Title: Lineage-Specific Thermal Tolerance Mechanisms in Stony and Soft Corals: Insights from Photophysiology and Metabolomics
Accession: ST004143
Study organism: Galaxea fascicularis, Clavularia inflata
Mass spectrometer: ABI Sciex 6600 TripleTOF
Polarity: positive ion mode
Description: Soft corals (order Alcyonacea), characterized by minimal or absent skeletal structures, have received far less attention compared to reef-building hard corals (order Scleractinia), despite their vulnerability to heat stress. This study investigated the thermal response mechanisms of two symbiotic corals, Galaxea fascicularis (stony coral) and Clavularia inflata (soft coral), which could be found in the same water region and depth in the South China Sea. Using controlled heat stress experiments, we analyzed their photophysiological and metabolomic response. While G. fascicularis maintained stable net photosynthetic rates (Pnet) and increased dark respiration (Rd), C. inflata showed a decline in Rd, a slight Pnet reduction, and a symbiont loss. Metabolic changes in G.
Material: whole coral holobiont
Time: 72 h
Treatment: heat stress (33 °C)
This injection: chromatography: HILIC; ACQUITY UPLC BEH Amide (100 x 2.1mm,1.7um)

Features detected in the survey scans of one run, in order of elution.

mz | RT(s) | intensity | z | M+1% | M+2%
724.571 | 175 | 8.0e5 | - | - | -
118.065 | 175 | 2.4e6 | - | - | -
103.054 | 175 | 1.6e6 | - | - | -
258.135 | 175 | 1.3e6 | - | - | -
241.121 | 175 | 9.8e5 | - | - | -
169.097 | 176 | 1.9e6 | - | - | -
548.395 | 177 | 4.1e6 | 1 | 36 | -
356.279 | 177 | 2.4e6 | - | - | -
138.066 | 177 | 1.3e6 | - | - | -
165.077 | 177 | 8.6e5 | - | - | -
97.040 | 177 | 8.3e5 | - | - | -
175.079 | 177 | 8.4e6 | 1 | 12 | -
86.060 | 177 | 6.4e6 | - | - | -
174.124 | 177 | 5.7e6 | - | - | -
372.311 | 177 | 4.4e6 | - | - | -
141.139 | 177 | 1.5e6 | - | - | -
382.295 | 177 | 1.2e6 | - | - | -
482.348 | 177 | 1.0e6 | - | - | -
546.379 | 178 | 1.2e7 | 1 | 34 | -
574.468 | 178 | 1.9e6 | 1 | 46 | -
712.571 | 178 | 1.1e6 | - | - | -
717.061 | 178 | 1.1e6 | - | - | -
358.295 | 178 | 8.2e5 | - | - | -
872.077 | 178 | 7.9e5 | - | - | -
158.118 | 179 | 9.6e6 | - | - | -
301.216 | 179 | 4.1e6 | 1 | 26 | -
112.051 | 179 | 1.5e6 | - | - | -
492.368 | 179 | 1.2e6 | - | - | -
676.441 | 179 | 1.2e6 | - | - | -
285.047 | 179 | 9.0e5 | - | - | -
472.400 | 179 | 8.5e5 | - | - | -
522.379 | 179 | 8.3e6 | 1 | 36 | -
319.227 | 179 | 2.6e6 | 1 | 23 | -
368.279 | 179 | 1.8e6 | - | - | -
494.384 | 179 | 1.7e6 | - | - | -
551.063 | 179 | 1.2e6 | - | - | -
450.249 | 179 | 9.1e5 | - | - | -
503.344 | 180 | 7.2e6 | 1 | 31 | -
338.050 | 180 | 1.6e6 | - | - | -
554.058 | 180 | 1.3e6 | - | - | -
156.102 | 180 | 1.2e6 | - | - | -
271.084 | 180 | 8.9e5 | - | - | -
555.056 | 180 | 8.4e5 | - | - | -
524.408 | 181 | 4.7e6 | - | - | -
115.123 | 181 | 4.3e6 | - | - | -
520.362 | 181 | 3.9e6 | - | - | -
500.394 | 181 | 3.0e6 | - | - | -
552.061 | 181 | 1.8e6 | - | - | -
501.398 | 181 | 1.6e6 | - | - | -
876.068 | 181 | 1.6e6 | - | - | -
155.081 | 181 | 9.3e5 | - | - | -
561.366 | 181 | 6.6e6 | - | - | -
713.067 | 181 | 3.6e6 | - | - | -
612.374 | 181 | 3.0e6 | - | - | -
715.063 | 181 | 2.9e6 | 1 | 29 | -
179.041 | 181 | 1.7e6 | - | - | -
427.257 | 181 | 1.6e6 | - | - | -
340.047 | 181 | 1.4e6 | - | - | -
177.044 | 181 | 1.4e6 | - | - | -
140.718 | 181 | 1.2e6 | - | - | -
387.224 | 181 | 1.1e6 | - | - | -
604.372 | 182 | 8.9e6 | 1 | 56 | -
637.368 | 182 | 5.6e6 | 1 | 39 | -
140.595 | 182 | 4.6e6 | - | - | -
166.086 | 182 | 3.3e6 | - | - | -
498.379 | 182 | 2.8e6 | - | - | -
347.194 | 182 | 2.4e6 | - | - | -
336.165 | 182 | 2.0e6 | - | - | -
140.591 | 182 | 1.9e6 | - | - | -
603.363 | 182 | 1.9e6 | - | - | -
553.060 | 182 | 1.9e6 | - | - | -
392.191 | 182 | 1.7e6 | - | - | -
366.264 | 182 | 1.7e6 | - | - | -
630.339 | 182 | 1.6e6 | - | - | -
140.845 | 182 | 1.5e6 | - | - | -
509.296 | 182 | 1.4e6 | - | - | -
517.361 | 182 | 1.3e6 | - | - | -
819.739 | 182 | 1.2e6 | - | - | -
140.842 | 182 | 1.1e6 | - | - | -
460.255 | 182 | 9.9e5 | - | - | -
507.317 | 182 | 9.8e5 | - | - | -
538.374 | 183 | 1.3e7 | 1 | 37 | -
474.379 | 183 | 9.7e6 | 1 | 27 | -
711.070 | 183 | 2.6e6 | 1 | 61 | -
709.074 | 183 | 1.1e6 | 1 | 48 | -
875.071 | 183 | 9.2e5 | - | - | -
494.361 | 183 | 1.2e7 | 1 | 27 | 22
464.337 | 183 | 8.8e6 | 1 | 31 | -
550.373 | 183 | 3.2e6 | - | - | -
102.128 | 183 | 2.6e6 | - | - | -
714.066 | 183 | 2.4e6 | - | - | -
101.035 | 183 | 1.7e6 | - | - | -
660.447 | 183 | 1.2e6 | - | - | -
426.322 | 183 | 1.2e6 | - | - | -
516.390 | 184 | 5.2e6 | 1 | 32 | -
939.510 | 184 | 1.9e6 | - | - | -
434.247 | 184 | 1.2e6 | - | - | -
480.345 | 185 | 9.0e6 | 1 | 28 | 7
299.160 | 185 | 7.3e6 | - | - | -
342.264 | 185 | 4.9e6 | - | - | -
504.390 | 185 | 2.1e6 | - | - | -
462.321 | 185 | 2.1e6 | - | - | -
717.062 | 185 | 8.4e5 | - | - | -
175.060 | 185 | 3.2e6 | - | - | -
85.029 | 185 | 2.4e6 | - | - | -
117.055 | 185 | 1.7e6 | - | - | -
514.374 | 186 | 9.7e6 | 1 | 34 | -
493.237 | 186 | 4.8e6 | 1 | 35 | -
294.316 | 186 | 3.2e6 | - | - | -
488.312 | 186 | 2.3e6 | - | - | -
522.342 | 186 | 1.7e6 | - | - | -
475.226 | 186 | 1.5e6 | - | - | -
446.348 | 187 | 3.3e6 | 1 | 24 | -
524.276 | 187 | 1.4e6 | 1 | 46 | 54
797.625 | 187 | 1.1e6 | - | - | -
312.326 | 187 | 9.2e5 | - | - | -
299.201 | 187 | 8.1e6 | - | - | -
340.248 | 187 | 4.9e6 | 1 | 20 | -
144.982 | 187 | 4.7e6 | - | - | -
512.359 | 187 | 4.5e6 | 1 | 31 | -
146.980 | 187 | 2.3e6 | - | - | -
488.358 | 187 | 1.5e6 | - | - | -
281.190 | 187 | 1.2e6 | - | - | -
253.195 | 187 | 1.2e6 | - | - | -
317.211 | 187 | 1.1e6 | - | - | -
872.605 | 187 | 7.9e5 | - | - | -
510.343 | 188 | 8.0e6 | 1 | 31 | -
452.314 | 188 | 7.8e6 | 1 | 25 | -
115.958 | 188 | 4.9e6 | - | - | -
442.354 | 188 | 1.6e6 | - | - | -
250.907 | 188 | 1.4e6 | - | - | -
422.236 | 188 | 1.1e6 | - | - | -
315.196 | 189 | 1.2e7 | 1 | 23 | -
544.340 | 189 | 5.6e6 | 1 | 29 | -
279.174 | 189 | 3.1e6 | 1 | 21 | -
251.179 | 189 | 3.0e6 | 1 | 21 | -
129.066 | 189 | 2.2e6 | - | - | -
553.332 | 189 | 1.9e6 | 1 | 46 | -
204.087 | 189 | 1.6e6 | - | - | -
252.904 | 189 | 1.3e6 | - | - | -
241.122 | 189 | 1.3e6 | - | - | -
333.243 | 189 | 1.3e6 | - | - | -
349.238 | 189 | 1.2e6 | - | - | -
159.017 | 189 | 1.1e6 | - | - | -
349.274 | 189 | 1.1e6 | - | - | -
269.226 | 189 | 1.1e6 | - | - | -
183.117 | 189 | 1.0e6 | - | - | -
171.117 | 189 | 1.0e6 | - | - | -
225.164 | 189 | 1.0e6 | - | - | -
229.122 | 189 | 9.7e5 | - | - | -
313.180 | 189 | 9.7e5 | - | - | -
185.133 | 189 | 9.6e5 | - | - | -
195.117 | 189 | 9.5e5 | - | - | -
255.137 | 189 | 8.8e5 | - | - | -
351.253 | 189 | 8.4e5 | - | - | -
211.148 | 189 | 8.2e5 | - | - | -
209.133 | 189 | 8.1e5 | - | - | -
197.133 | 189 | 8.0e5 | - | - | -
576.354 | 189 | 6.5e6 | 1 | 35 | -
438.298 | 189 | 2.2e6 | - | - | -
444.369 | 189 | 2.1e6 | 1 | 31 | -
271.169 | 189 | 1.6e6 | - | - | -
274.274 | 189 | 1.5e6 | - | - | -
269.190 | 189 | 1.4e6 | - | - | -
298.274 | 189 | 1.3e6 | - | - | -
285.221 | 189 | 1.1e6 | - | - | -
538.424 | 189 | 1.0e6 | - | - | -
119.086 | 189 | 8.8e5 | - | - | -
113.046 | 189 | 8.5e5 | - | - | -
280.264 | 189 | 8.2e5 | - | - | -
610.432 | 190 | 4.1e6 | 1 | 37 | -
542.325 | 190 | 2.4e6 | - | - | -
406.259 | 190 | 1.9e6 | 1 | 35 | -
275.074 | 190 | 1.6e6 | - | - | -
419.254 | 190 | 1.5e6 | - | - | -
522.357 | 190 | 1.3e6 | - | - | -
440.338 | 190 | 1.0e6 | 1 | 45 | -
103.050 | 190 | 1.0e6 | - | - | -
316.248 | 191 | 1.2e7 | 1 | 19 | -
299.160 | 191 | 3.0e6 | - | - | -
524.408 | 191 | 2.7e6 | 1 | 34 | -
462.343 | 191 | 2.6e6 | - | - | -
532.509 | 191 | 1.8e6 | 1 | 31 | -
480.331 | 191 | 1.8e6 | - | - | -
156.150 | 191 | 1.8e6 | - | - | -
430.354 | 191 | 1.4e6 | - | - | -
438.321 | 191 | 1.3e6 | 1 | 34 | -
127.073 | 191 | 1.3e6 | - | - | -
657.534 | 191 | 1.3e6 | - | - | -
166.098 | 191 | 9.4e5 | - | - | -
172.087 | 191 | 8.9e5 | - | - | -
201.114 | 191 | 8.7e5 | - | - | -
152.071 | 191 | 8.0e5 | - | - | -
166.072 | 191 | 1.6e6 | - | - | -
115.050 | 191 | 9.1e5 | - | - | -
520.341 | 191 | 9.1e5 | - | - | -
165.077 | 191 | 8.5e5 | - | - | -
668.583 | 191 | 8.0e5 | - | - | -
518.494 | 192 | 1.2e7 | 1 | 41 | 9
643.518 | 192 | 1.1e7 | 1 | 42 | 11
